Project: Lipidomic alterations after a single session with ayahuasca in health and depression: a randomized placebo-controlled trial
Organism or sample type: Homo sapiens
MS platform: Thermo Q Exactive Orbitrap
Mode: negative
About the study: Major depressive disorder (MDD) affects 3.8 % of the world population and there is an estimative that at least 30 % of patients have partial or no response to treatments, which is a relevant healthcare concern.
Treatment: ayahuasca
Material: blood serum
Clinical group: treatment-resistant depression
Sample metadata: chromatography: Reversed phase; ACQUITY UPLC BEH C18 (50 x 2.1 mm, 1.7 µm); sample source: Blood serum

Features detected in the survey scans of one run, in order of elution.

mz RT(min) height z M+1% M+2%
451.2920 1.90 4.5e5 - - -
591.0248 1.90 4.2e5 - - -
608.9909 1.90 4.1e5 - - -
276.9919 1.90 3.9e5 - - -
164.9572 1.90 3.7e5 - - -
690.9938 1.90 3.3e5 - - -
627.0180 1.90 3.2e5 - - -
467.3128 1.90 3.0e5 - - -
731.0130 1.90 2.9e5 - - -
537.3470 1.90 2.6e5 - - -
389.0764 1.90 2.6e5 - - -
417.2127 1.90 2.4e5 - - -
446.9545 1.90 2.4e5 - - -
390.3121 1.90 2.3e5 - - -
364.9512 1.90 2.3e5 - - -
227.0535 1.90 2.3e5 - - -
660.8968 1.90 2.1e5 - - -
315.1450 1.90 2.1e5 - - -
155.0714 1.90 2.1e5 - - -
459.2603 1.90 2.0e5 - - -
331.0003 1.90 1.9e5 - - -
389.1820 1.90 1.9e5 - - -
198.9756 1.90 1.8e5 - - -
449.0976 1.90 1.5e5 - - -
431.2288 1.90 1.4e5 - - -
271.1190 1.90 1.4e5 - - -
445.2451 1.90 1.3e5 - - -
113.0609 1.90 1.2e5 - - -
277.9429 1.90 1.2e5 - - -
433.2444 1.90 1.1e5 - - -
306.9821 1.90 1.1e5 - - -
739.0006 1.92 5.6e5 - - -
500.9702 1.92 5.6e5 - - -
127.9965 1.92 5.6e5 - - -
545.0154 1.92 5.2e5 - - -
307.9976 1.92 4.9e5 - - -
649.0097 1.92 4.8e5 - - -
118.9695 1.92 4.8e5 - - -
194.9887 1.92 4.5e5 - - -
181.0095 1.92 4.5e5 - - -
